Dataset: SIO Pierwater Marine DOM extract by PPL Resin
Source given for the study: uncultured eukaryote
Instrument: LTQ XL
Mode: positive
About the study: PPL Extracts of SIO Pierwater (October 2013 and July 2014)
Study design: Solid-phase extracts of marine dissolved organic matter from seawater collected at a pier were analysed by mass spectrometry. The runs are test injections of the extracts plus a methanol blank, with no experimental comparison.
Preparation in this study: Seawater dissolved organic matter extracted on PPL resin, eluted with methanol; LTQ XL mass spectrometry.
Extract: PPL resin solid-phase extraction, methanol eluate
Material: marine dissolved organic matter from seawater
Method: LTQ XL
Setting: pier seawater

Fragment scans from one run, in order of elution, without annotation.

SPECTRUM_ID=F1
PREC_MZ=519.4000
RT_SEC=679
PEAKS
373.3868  4
391.3354  7
415.2130  11
417.3514  6
431.2241  18
433.3223  5
443.3820  12
445.2537  22
457.3408  16
459.3247  25
460.3271  5
461.3475  7
469.2647  8
473.3320  6
475.2887  50
483.3104  11
487.2684  100
488.3215  7
489.3999  8
491.3721  8
501.2839  70
502.3092  8

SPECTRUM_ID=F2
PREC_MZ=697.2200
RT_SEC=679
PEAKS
569.4437  11
583.5848  8
609.4195  6
621.4831  9
622.3996  6
623.4230  16
633.3955  6
634.5582  5
635.4418  10
636.3820  10
637.4664  18
646.2773  6
647.4831  7
652.3730  13
653.3810  28
660.5657  9
661.4346  15
664.3677  66
665.3952  100
678.4385  45
679.4292  68
680.6010  9

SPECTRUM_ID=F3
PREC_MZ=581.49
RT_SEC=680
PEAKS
421.3905  5
435.3010  6
449.4276  6
453.3747  6
463.3085  5
477.2292  7
479.2949  4
493.3334  9
505.3768  8
506.6797  5
507.3150  22
519.4232  14
521.2694  39
523.3415  5
537.4416  28
545.3022  5
549.3711  100
550.4255  13
551.5112  4
553.4265  5
563.4069  51
564.4888  5

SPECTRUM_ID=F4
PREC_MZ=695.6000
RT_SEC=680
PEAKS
533.3896  5
567.3901  10
591.4802  5
607.4745  5
619.3711  5
621.4568  12
622.4800  4
631.4152  5
633.4260  9
634.5349  4
635.4225  18
636.3958  10
645.3177  8
651.3878  22
652.4421  7
659.4016  13
663.3477  100
664.4280  24
665.5312  5
667.4818  4
677.3464  66
678.4975  15

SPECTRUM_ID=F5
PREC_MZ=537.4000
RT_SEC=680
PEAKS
363.2603  4
375.1171  4
391.1551  4
405.2218  4
409.1785  6
419.3962  4
433.4302  8
435.4490  6
449.3221  7
461.3856  7
463.4052  17
473.2371  4
475.2548  14
477.3096  33
491.3801  5
493.2715  28
501.2372  8
505.2549  100
507.3231  11
509.5101  5
518.6853  8
519.3217  50

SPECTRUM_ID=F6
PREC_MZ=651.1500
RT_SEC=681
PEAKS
505.3264  6
523.3522  11
547.4225  6
561.4318  6
563.3971  8
575.4360  7
576.5455  11
577.4267  16
588.4023  10
589.4731  14
590.5318  12
591.4227  22
600.3663  7
601.3767  6
606.4052  14
607.3972  33
614.4514  8
615.3683  14
618.3984  74
619.3892  100
632.4171  54
633.3472  68

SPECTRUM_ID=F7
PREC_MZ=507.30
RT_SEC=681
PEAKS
375.2617  4
379.3810  5
403.2253  9
405.3561  5
417.2432  4
419.3813  8
431.3424  7
432.6857  4
433.3195  14
443.1684  5
445.2396  18
447.2727  31
449.3462  4
457.3842  4
461.3242  4
463.3395  38
471.2252  5
474.4952  19
475.2754  100
477.2758  6
479.3191  4
489.3255  55

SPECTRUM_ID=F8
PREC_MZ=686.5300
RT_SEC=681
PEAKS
558.4271  11
559.3657  7
610.5163  7
612.3989  13
613.3885  14
622.3913  8
624.4829  10
625.5032  11
626.4965  15
627.4481  12
636.3472  8
642.4404  27
643.5117  18
649.3452  6
650.4842  17
651.4346  10
654.3558  100
655.3842  50
657.5113  8
667.7756  6
668.4084  77
669.4195  33

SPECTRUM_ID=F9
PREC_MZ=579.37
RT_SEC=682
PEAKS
391.2598  4
393.2743  4
433.3794  5
435.3571  3
447.3784  3
451.4294  7
475.3474  6
477.4069  6
491.3605  8
503.3784  10
505.2283  18
517.3715  12
519.2847  25
521.4515  5
529.3300  5
535.3429  30
543.4048  8
547.3051  100
548.2297  5
549.3725  6
551.5139  3
561.3032  53

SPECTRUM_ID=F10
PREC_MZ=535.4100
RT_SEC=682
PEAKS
389.3238  4
403.4304  5
407.3041  8
431.3427  6
433.3582  6
447.2928  9
459.3506  9
461.3134  16
471.2621  5
473.3457  14
475.3539  28
485.2881  5
489.3040  6
491.2941  35
499.3102  7
503.2861  100
504.2602  10
505.4118  8
507.3797  6
516.6543  6
517.3547  59
518.4229  9

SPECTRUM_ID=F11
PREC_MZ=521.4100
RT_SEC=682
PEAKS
391.2795  4
393.2249  10
401.4102  4
407.1919  5
417.2216  5
433.3615  10
445.2799  10
447.2552  14
457.3347  4
459.4374  20
461.2966  20
462.3906  5
471.2168  4
475.3715  5
477.3022  38
485.3680  8
489.2756  100
490.2329  12
491.3741  6
493.1633  4
503.3398  68
504.3843  11

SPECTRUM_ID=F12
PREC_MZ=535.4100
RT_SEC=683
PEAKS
375.3695  5
407.4789  8
419.2556  6
431.3242  6
433.2873  5
447.2651  7
459.3526  10
461.3082  15
471.2097  4
473.2843  12
475.2719  24
476.2488  4
485.3026  6
489.2902  6
491.3663  40
499.2308  12
503.3132  100
504.3239  11
505.4020  6
507.2491  5
517.3458  68
518.5167  11

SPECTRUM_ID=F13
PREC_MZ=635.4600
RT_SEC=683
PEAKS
503.3839  5
507.4290  14
531.4016  5
533.4462  5
547.3664  6
559.4018  11
561.4120  14
571.5143  5
573.3906  13
575.3217  17
576.4334  5
585.2650  8
590.7268  8
591.4420  28
592.4476  6
599.4365  11
602.5539  15
603.4257  100
604.3828  10
605.3620  6
617.2935  75
618.4543  10

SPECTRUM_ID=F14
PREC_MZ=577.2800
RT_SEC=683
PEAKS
431.4433  5
433.3058  5
445.3990  7
449.2445  11
471.4986  5
473.1337  5
489.2946  10
501.3239  12
503.3740  16
515.3011  19
517.3223  22
527.4204  6
531.3919  6
533.3761  47
541.4272  8
544.4026  13
545.3267  100
546.3731  6
547.3394  8
549.3594  4
558.6078  13
559.3578  58

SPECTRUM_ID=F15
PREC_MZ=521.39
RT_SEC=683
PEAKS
389.3509  4
393.2643  8
403.3425  4
407.2798  4
415.2832  6
417.4463  6
419.3040  4
433.3448  9
445.3966  9
447.3633  14
457.3724  5
459.3075  16
461.2745  25
471.3743  5
477.3561  37
485.4390  8
489.2523  100
490.2342  11
491.3317  5
502.6849  6
503.3491  64
504.4091  9

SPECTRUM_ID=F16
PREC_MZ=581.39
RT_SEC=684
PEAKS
449.3724  6
451.2696  4
453.3621  5
465.4155  4
477.3765  6
479.2807  5
491.2593  6
493.2927  8
505.2082  6
507.3184  19
517.3868  4
519.4747  10
521.2349  30
522.3149  4
523.3730  5
537.3290  26
545.4026  7
549.3255  100
550.4798  5
551.4431  5
553.4256  5
563.3168  48

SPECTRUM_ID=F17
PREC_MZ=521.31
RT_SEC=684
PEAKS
375.3604  8
393.4585  9
417.3206  8
419.3823  6
433.3446  14
445.4092  9
447.2896  19
459.2679  17
461.3179  30
463.4341  6
471.2377  7
475.3263  8
476.4724  7
477.3192  40
485.2903  7
489.3268  100
490.3818  9
491.3802  6
493.4495  7
502.5206  23
503.3596  64
504.4078  6

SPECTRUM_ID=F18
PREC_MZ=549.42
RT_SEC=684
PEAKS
417.2346  5
421.2969  7
431.3403  6
445.2861  8
447.3374  5
461.2533  10
473.1958  6
475.3320  21
487.4222  17
488.5417  5
489.3941  28
491.3655  5
499.3346  4
503.3753  6
505.2911  45
513.3738  11
517.2930  100
518.3864  7
519.4088  7
521.2720  5
531.2663  67
532.2545  9

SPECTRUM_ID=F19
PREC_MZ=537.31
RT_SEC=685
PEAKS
391.2872  8
433.4003  7
435.2845  8
449.4169  11
451.4207  5
461.3728  10
462.3708  4
463.2887  25
473.2956  6
475.2333  18
476.8121  11
477.4469  30
487.2798  5
491.2704  6
492.4913  7
493.3549  33
501.3655  9
504.3385  18
505.2849  100
507.3990  7
518.5961  36
519.3756  53

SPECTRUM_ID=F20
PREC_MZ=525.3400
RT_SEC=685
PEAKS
335.2268  5
397.3798  7
419.1697  5
421.3132  8
423.2998  5
437.3986  6
447.2634  6
449.3704  7
451.2487  26
463.3377  8
465.3364  35
466.3256  5
475.4440  5
481.3666  30
489.2357  19
492.5970  24
493.3228  100
494.3277  10
495.2775  5
506.5721  21
507.3204  58
508.3477  6

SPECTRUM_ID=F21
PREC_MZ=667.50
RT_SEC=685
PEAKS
539.4165  11
549.2884  5
563.4653  5
565.4542  5
579.4196  8
591.2850  8
593.4230  17
603.4307  5
605.5112  12
607.4338  24
608.4196  5
617.3683  8
621.3364  5
623.3916  26
631.4703  14
634.6681  16
635.3835  100
636.3342  15
637.4355  5
648.7210  15
649.4211  56
650.4585  13

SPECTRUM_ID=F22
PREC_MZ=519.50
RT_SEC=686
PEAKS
375.2485  4
391.4033  7
415.3288  8
431.2850  9
443.3484  11
445.2715  14
455.2795  6
457.1976  18
458.1667  4
459.2433  25
460.2641  7
469.3449  9
473.3112  8
475.2784  52
476.3528  9
483.2531  10
487.2965  100
488.3786  20
489.3431  4
491.3331  7
501.3229  74
502.3835  10

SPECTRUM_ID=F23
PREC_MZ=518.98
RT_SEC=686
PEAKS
415.2754  8
416.2519  10
429.3095  8
431.3737  13
442.3130  9
443.2475  12
444.3129  14
445.2510  20
457.4292  22
458.3344  21
459.3734  32
469.3171  9
473.4236  13
474.3532  24
475.3603  57
483.3871  8
486.2823  100
487.2976  92
489.3431  11
491.4551  8
500.2953  84
501.3357  69

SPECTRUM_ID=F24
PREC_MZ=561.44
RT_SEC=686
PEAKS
415.2283  4
429.3618  5
433.4309  5
455.2865  5
457.4961  5
459.3135  7
473.4277  10
485.3931  8
487.4195  18
499.4169  22
501.3088  26
502.2870  5
503.4808  6
515.3106  4
517.3488  44
518.4322  8
525.3655  11
529.3054  100
530.4443  14
531.3246  9
543.2977  63
544.3926  11

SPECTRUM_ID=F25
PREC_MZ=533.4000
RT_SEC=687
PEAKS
389.2527  4
405.3438  5
417.2405  5
429.2629  7
431.3547  5
445.4144  11
457.3824  9
459.2431  20
461.4201  5
471.3364  15
473.4034  26
475.3702  7
483.3640  5
487.3568  6
489.3493  46
497.3312  10
501.3363  100
502.4570  6
503.4263  9
505.4031  7
515.3085  81
516.1732  7

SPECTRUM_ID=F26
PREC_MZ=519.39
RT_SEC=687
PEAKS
373.3334  4
391.3360  6
405.2569  4
415.2819  6
417.3353  8
429.2636  4
431.3423  7
433.2693  4
443.2596  13
445.2652  22
457.2887  18
459.3024  28
460.4413  5
469.4007  5
473.3801  8
475.2514  43
483.2702  11
487.2363  100
489.3231  8
491.2977  9
501.3173  61
502.4207  5

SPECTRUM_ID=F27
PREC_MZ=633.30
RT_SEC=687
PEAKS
487.3090  7
501.3737  5
529.3972  5
545.4882  9
557.4930  8
559.2741  26
570.7334  5
571.4821  16
572.6813  10
573.3991  23
587.4905  8
588.6492  13
589.5082  36
596.7525  5
597.3982  6
600.5992  39
601.4202  100
603.5358  9
605.4661  9
614.6244  29
615.3864  68
616.5010  5

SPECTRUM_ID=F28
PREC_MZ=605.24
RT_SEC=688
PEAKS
477.3369  9
501.3626  5
503.3808  5
517.3760  9
528.8962  4
530.5677  5
531.3979  13
541.2703  5
543.3992  15
544.4741  9
545.2951  22
559.3050  7
560.3388  9
561.4155  36
568.5330  5
569.4116  7
572.5018  45
573.3395  100
574.3499  9
577.3679  5
586.4793  22
587.3764  58

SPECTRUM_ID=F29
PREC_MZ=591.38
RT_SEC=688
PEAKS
459.3055  4
463.2880  13
487.4283  5
489.3134  5
503.3670  7
515.4162  8
517.3215  14
518.3301  5
529.3342  17
531.3011  20
532.3161  5
533.4080  5
541.3831  5
545.3542  6
547.3741  40
555.4160  12
559.3035  100
560.3162  11
561.3973  8
563.2850  6
573.3670  64
574.4163  6

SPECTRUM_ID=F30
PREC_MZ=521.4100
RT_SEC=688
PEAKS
375.3057  5
389.2983  5
393.2173  6
417.2516  6
419.3740  6
433.4116  9
445.3612  9
447.2626  19
457.3108  5
459.2568  16
461.2305  36
462.2504  5
471.2214  4
475.2198  6
477.3180  37
485.3846  8
488.6935  6
489.3018  100
490.3991  8
493.3157  6
503.3767  70
504.3368  6

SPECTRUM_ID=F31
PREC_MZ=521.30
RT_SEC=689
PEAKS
391.3992  6
415.3578  6
417.3403  8
433.4711  11
445.2772  9
446.7678  7
447.3820  20
449.4094  6
459.2293  16
460.4567  7
461.3059  26
463.3432  5
471.1860  9
475.3188  6
477.4138  37
485.3842  8
488.3337  19
489.2929  100
491.3494  6
493.3538  6
502.3074  14
503.3735  62

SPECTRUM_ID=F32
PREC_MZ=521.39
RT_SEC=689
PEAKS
375.0563  4
389.1923  5
393.2679  8
417.3021  4
419.3218  5
433.3864  8
445.2984  9
447.2554  14
457.2520  4
459.4053  14
461.3391  22
462.4706  4
471.2654  5
475.2355  6
477.3432  34
485.2951  9
489.2519  100
490.2695  6
491.3377  4
493.3016  7
503.2390  61
504.3524  7

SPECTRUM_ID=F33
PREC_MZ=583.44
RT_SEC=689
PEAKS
449.6618  7
459.3130  7
481.3484  8
493.3755  7
495.3904  8
503.3713  8
507.3541  15
509.2597  19
510.3561  9
521.3147  12
523.3484  38
524.3876  8
533.3850  11
539.3148  47
540.4477  7
547.2726  7
551.3320  100
552.2961  32
553.3128  11
555.3543  8
565.3056  86
566.2305  27

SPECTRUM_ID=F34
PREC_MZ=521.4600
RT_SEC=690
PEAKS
375.3059  5
393.2296  11
417.3414  7
419.2360  5
433.3484  7
445.3061  8
447.2825  15
448.3892  5
457.3083  6
459.3192  12
461.3184  24
462.4383  6
471.2896  6
475.3609  5
477.2601  33
485.2373  8
489.2678  100
490.2858  16
491.4007  5
493.4240  5
503.2662  64
504.3029  9

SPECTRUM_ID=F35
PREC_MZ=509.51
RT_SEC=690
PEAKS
377.2532  4
379.1857  4
381.3774  6
405.3620  7
407.3391  5
419.3118  4
421.2417  10
433.4148  5
435.2493  21
447.3262  12
449.3029  28
450.3611  4
459.3384  6
463.3210  6
465.2790  34
473.2957  10
477.2816  100
478.2934  12
479.3268  5
481.4029  6
491.2336  52
492.2379  7

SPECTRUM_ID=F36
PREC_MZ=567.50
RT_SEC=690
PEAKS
435.3403  8
439.2887  7
449.3666  5
463.3819  11
465.4347  5
477.2954  7
479.2617  11
491.3945  9
493.2673  22
505.2609  13
507.2343  45
508.4041  5
517.2687  5
521.3500  6
523.4122  19
531.2781  17
535.2906  100
536.3797  8
537.3687  6
548.7424  7
549.3961  60
550.3721  7

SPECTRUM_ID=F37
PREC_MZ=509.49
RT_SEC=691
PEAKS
363.3423  5
381.3371  6
403.3383  4
405.3332  6
407.3077  5
419.2767  5
421.4108  11
433.3118  8
435.3105  20
445.3155  6
447.4491  10
448.7428  5
449.3931  31
459.2816  4
463.4014  5
465.3614  26
473.2806  10
477.3532  100
478.4022  9
479.4074  5
491.3598  54
492.3107  9

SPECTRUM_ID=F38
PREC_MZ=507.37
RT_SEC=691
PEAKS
347.1729  5
361.3626  5
375.0983  5
379.2902  8
405.3740  7
417.3183  5
419.2945  13
431.2308  10
433.3984  24
443.2737  7
445.3243  17
447.3338  33
457.2798  9
461.3748  5
463.3952  36
471.3513  7
474.6664  11
475.3673  100
476.3636  5
477.3256  5
479.4743  8
489.2254  70

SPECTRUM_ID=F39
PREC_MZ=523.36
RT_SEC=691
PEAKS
377.2258  5
395.3602  5
419.3221  8
434.4064  22
435.3181  12
447.2906  10
449.3444  19
461.1658  17
462.4670  5
463.3101  30
477.2682  6
479.3093  34
486.5876  5
487.3792  12
490.4476  17
491.2732  100
492.3771  6
493.4112  8
495.2645  6
504.4023  29
505.3915  71
506.3952  5

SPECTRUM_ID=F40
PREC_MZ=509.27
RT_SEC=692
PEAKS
347.1584  4
377.2850  8
391.2314  5
405.2654  7
407.2964  6
421.3759  7
433.3091  7
434.2999  4
435.3605  19
447.3278  8
448.3002  4
449.2028  33
459.3614  6
463.0726  5
465.3267  26
473.1334  8
476.3480  18
477.2663  100
481.2269  8
490.4859  19
491.4147  52
492.5030  5

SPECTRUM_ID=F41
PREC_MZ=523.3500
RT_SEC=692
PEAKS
391.2847  4
395.3125  8
419.1487  5
433.3915  5
434.4467  19
435.3719  13
447.1912  8
449.2791  21
459.2505  4
461.2871  15
463.2839  27
465.2657  5
473.2912  6
477.3113  5
479.3377  32
487.3165  12
490.5460  23
491.3231  100
492.3609  9
493.4341  5
505.3782  57
506.4946  5

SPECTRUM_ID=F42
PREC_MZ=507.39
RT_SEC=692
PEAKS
379.2164  7
389.1795  4
403.3062  5
405.2948  5
417.4169  5
419.4048  8
431.3038  6
433.3341  16
443.2820  4
445.3792  15
447.2823  29
448.3380  4
449.3387  5
457.3471  4
463.2818  31
471.3187  6
475.2285  100
476.3366  5
477.3685  5
479.3686  4
489.2979  54
490.2581  7

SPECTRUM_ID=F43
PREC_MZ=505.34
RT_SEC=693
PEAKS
331.2733  4
373.3253  5
377.3814  7
387.3557  7
401.3271  5
403.3077  6
415.2458  5
417.2324  10
429.2690  11
431.2464  20
441.3728  5
443.2695  16
445.2506  28
447.3287  6
455.1503  7
461.3575  39
469.3760  8
473.3664  100
475.3404  8
477.4403  7
487.2477  74
488.4461  6

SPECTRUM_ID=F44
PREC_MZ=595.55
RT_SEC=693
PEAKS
449.3328  6
463.2512  6
467.3161  7
491.3225  6
493.3538  6
505.3316  5
507.3447  7
519.3444  8
521.2870  21
531.3084  5
533.4849  13
535.2947  38
536.3116  7
545.2460  5
551.3471  29
559.2924  12
563.3090  100
564.2940  16
565.3743  7
567.4432  6
577.3333  56
578.4207  8

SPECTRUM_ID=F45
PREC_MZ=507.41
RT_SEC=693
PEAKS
361.3387  4
379.3605  7
403.3216  5
405.3470  5
419.1733  7
431.4267  6
433.2783  10
443.2125  4
445.3174  14
447.2757  22
448.2901  9
457.3152  7
461.2304  5
463.2085  32
464.3216  7
471.3431  7
475.2530  100
476.3202  20
477.3326  5
479.3099  6
489.2752  59
490.3011  14

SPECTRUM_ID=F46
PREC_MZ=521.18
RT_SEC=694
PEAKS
393.3651  7
417.2852  8
419.2480  9
433.3741  9
445.2867  11
446.3352  6
447.3121  18
459.3013  14
460.2983  11
461.2577  30
471.3580  7
476.3260  18
477.3062  38
484.3474  9
485.4344  9
488.2549  56
489.2686  100
491.3724  6
493.3151  6
502.3223  48
503.3610  70
504.3875  8

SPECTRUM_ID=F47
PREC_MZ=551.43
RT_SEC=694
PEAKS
391.3262  5
419.4325  4
423.4059  10
433.3736  4
445.3545  5
447.3483  8
449.3085  6
463.3837  8
475.3323  11
477.2923  18
478.3023  4
489.2593  18
491.3898  30
492.3478  4
501.1909  5
507.3242  34
515.3445  11
519.3495  100
520.3373  8
521.3849  8
533.2874  65
534.3487  8

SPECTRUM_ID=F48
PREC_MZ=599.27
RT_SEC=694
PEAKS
242.2391  5
259.2793  6
340.3544  5
355.3421  8
435.4976  8
453.3893  11
467.4333  10
468.4958  13
485.4713  100
486.5446  16
497.3702  4
523.3143  5
525.2857  9
537.3675  5
539.3689  16
555.3395  20
563.4478  7
566.6328  26
567.3943  37
580.6636  44
581.4872  42
582.4630  5

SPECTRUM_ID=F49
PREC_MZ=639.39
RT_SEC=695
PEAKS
477.4009  5
493.3682  5
511.3260  8
535.3865  7
551.3668  10
563.3159  8
564.6411  5
565.4009  13
575.3620  7
577.4311  10
579.4110  19
580.4174  5
589.4389  6
595.4379  28
603.2834  17
606.6144  31
607.4367  100
608.4708  10
611.4199  5
620.5931  20
621.4439  67
622.5435  8

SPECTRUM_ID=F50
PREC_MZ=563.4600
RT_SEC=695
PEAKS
435.3889  10
445.3023  4
461.2782  5
475.2645  8
477.3289  4
487.3246  9
489.4212  14
499.3928  5
501.3066  16
503.3889  20
504.4052  5
505.3656  5
513.3762  6
517.2923  4
519.3235  35
520.4738  7
527.3262  9
531.2905  100
532.2923  18
533.4791  5
545.3646  62
546.3912  13

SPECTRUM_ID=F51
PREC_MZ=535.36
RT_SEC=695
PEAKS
389.1308  4
407.3712  8
429.3694  3
431.3731  4
433.3994  6
447.4387  10
459.2886  11
461.3141  15
471.3431  4
473.4307  13
475.2796  26
476.3881  4
485.2363  6
489.3242  4
491.2391  40
499.3106  7
503.2564  100
504.3405  5
505.2015  6
516.6595  10
517.3420  50
518.2717  5

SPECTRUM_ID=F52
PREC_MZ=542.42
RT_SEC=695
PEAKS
325.3004  6
412.4693  10
432.3715  9
440.3109  9
442.2117  10
454.3331  10
466.2851  13
468.4534  26
480.3030  8
482.3077  29
492.2939  10
496.2513  9
498.3268  24
499.3505  20
506.2868  20
507.2615  9
510.2439  100
511.3778  32
512.3882  15
514.3268  12
524.3301  96
525.3649  22

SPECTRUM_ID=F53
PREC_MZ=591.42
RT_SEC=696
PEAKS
445.1510  6
463.4901  8
477.1958  5
487.4182  8
489.2704  5
503.3580  8
515.4190  11
517.2389  20
518.3233  4
527.4014  6
529.3826  16
531.3863  22
533.4838  5
541.4034  5
547.2792  36
548.3411  4
555.3610  7
559.2530  100
560.1926  10
563.3701  7
573.2895  71
574.3694  10

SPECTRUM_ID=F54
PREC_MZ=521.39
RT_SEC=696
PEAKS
393.3786  8
417.2770  6
419.2490  5
433.3428  6
445.4315  6
447.3037  12
459.2902  14
460.5196  3
461.2957  19
462.2863  4
471.2166  7
475.2422  5
477.2188  34
478.3553  3
485.2773  10
489.2493  100
490.3252  12
491.3887  4
493.4762  3
502.5469  5
503.3307  52
504.4288  10

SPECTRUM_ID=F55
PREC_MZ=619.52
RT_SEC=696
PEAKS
475.3004  5
487.3459  5
491.3896  10
515.4528  7
517.4681  5
531.4160  7
543.3990  9
545.2932  16
555.3051  7
557.3743  14
559.3143  24
560.4600  7
569.2903  7
575.3710  39
576.3636  6
583.5068  12
587.3533  100
588.3732  13
589.4927  6
591.3614  6
601.3387  67
602.4363  10

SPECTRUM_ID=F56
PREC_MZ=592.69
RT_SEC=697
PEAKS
464.3832  8
465.3704  10
489.3738  10
504.2735  8
516.2634  12
517.3188  12
518.3986  21
519.4266  15
530.4239  12
531.4936  15
532.3244  36
533.3928  20
542.4247  8
547.5263  10
548.3536  33
549.4313  23
556.3578  12
560.2961  100
561.2690  55
564.4818  11
574.3303  84
575.3408  34

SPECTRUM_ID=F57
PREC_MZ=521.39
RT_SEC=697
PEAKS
361.2805  6
393.3050  8
403.2499  5
417.2861  8
419.2755  6
431.3967  7
433.4099  9
445.4162  7
447.3355  14
457.4065  7
459.2239  18
461.2997  22
471.3110  8
475.3633  9
477.3318  35
478.3553  5
485.2745  8
489.3385  100
490.2885  13
491.4265  6
503.3533  62
504.3565  6

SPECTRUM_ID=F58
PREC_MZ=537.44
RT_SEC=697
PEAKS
363.4044  4
391.3445  5
409.4599  6
419.3270  4
433.2938  6
435.3834  6
449.3701  10
461.2716  8
463.3886  14
473.4136  4
475.2774  14
477.2984  28
478.3369  5
487.3286  5
491.2693  5
493.2365  33
501.2415  9
505.2642  100
506.2982  11
507.4125  7
519.2751  64
520.2802  8

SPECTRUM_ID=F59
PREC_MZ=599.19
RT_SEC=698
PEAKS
322.2126  11
355.3522  7
372.3923  22
435.4465  7
453.5367  6
467.3156  10
468.4460  7
471.2236  9
485.4544  100
486.5712  21
511.3572  6
525.4069  11
535.3559  6
537.2663  7
539.4033  20
554.6280  8
555.4525  14
563.3177  7
566.3739  31
567.4459  50
580.5528  46
581.4218  52

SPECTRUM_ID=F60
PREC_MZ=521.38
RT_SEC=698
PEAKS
377.2646  5
389.3242  4
391.4169  5
393.3317  7
417.2832  8
433.3654  8
445.2350  6
447.2831  16
457.2261  5
459.4010  12
461.4008  20
471.3250  6
475.3331  4
477.2764  30
485.3464  8
488.5891  11
489.2875  100
490.3572  8
491.4458  5
502.5942  7
503.2908  54
504.4311  10
